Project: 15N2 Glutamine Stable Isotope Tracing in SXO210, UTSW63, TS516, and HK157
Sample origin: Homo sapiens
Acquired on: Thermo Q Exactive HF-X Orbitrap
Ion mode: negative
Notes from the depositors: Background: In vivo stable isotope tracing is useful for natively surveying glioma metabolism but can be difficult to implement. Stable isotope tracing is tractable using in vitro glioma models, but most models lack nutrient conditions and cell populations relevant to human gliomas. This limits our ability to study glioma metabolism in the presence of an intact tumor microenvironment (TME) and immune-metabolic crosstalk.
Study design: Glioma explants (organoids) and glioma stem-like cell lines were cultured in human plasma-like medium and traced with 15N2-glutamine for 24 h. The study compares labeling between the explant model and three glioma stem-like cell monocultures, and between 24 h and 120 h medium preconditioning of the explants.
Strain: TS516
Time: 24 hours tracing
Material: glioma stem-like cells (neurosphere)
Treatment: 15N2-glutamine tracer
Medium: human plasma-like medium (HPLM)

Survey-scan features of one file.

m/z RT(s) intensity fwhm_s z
204.970 652 1.5e5 153 -
233.924 652 6.8e4 53 -
290.967 652 4.5e4 8 -
191.019 653 6.0e5 5 -
116.972 653 1.7e5 136 -
155.947 653 6.7e4 83 -
176.983 656 4.2e4 95 -
96.969 657 6.2e5 133 -
76.970 658 1.6e5 52 -
366.986 658 4.8e4 122 -
119.059 658 4.2e4 19 -
156.944 658 4.1e4 83 -
137.024 658 4.0e4 38 -
173.000 658 4.0e4 54 -
386.033 659 9.9e4 12 -
418.901 659 3.9e4 123 -
154.965 660 5.6e5 8 -
294.993 660 9.8e4 12 -
481.977 660 3.9e4 12 -
111.009 662 4.4e5 11 1
295.004 662 5.6e4 8 -
213.002 662 4.6e4 15 -
456.857 662 4.0e4 25 -
174.954 663 1.7e5 103 -
129.019 663 1.4e5 14 -
85.029 663 1.1e5 16 -
302.947 663 1.1e5 135 -
286.916 663 8.3e4 92 -
189.040 663 4.7e4 9 -
174.041 663 4.2e4 11 -
173.009 664 3.0e5 9 -
191.068 664 7.0e4 12 -
310.978 664 5.0e4 12 -
141.048 664 4.9e4 67 -
128.010 666 1.8e5 248 -
191.024 666 5.5e4 20 -
362.906 667 4.5e4 87 -
224.848 669 5.9e4 11 -
422.087 671 9.9e4 11 -
288.909 671 5.6e4 62 -
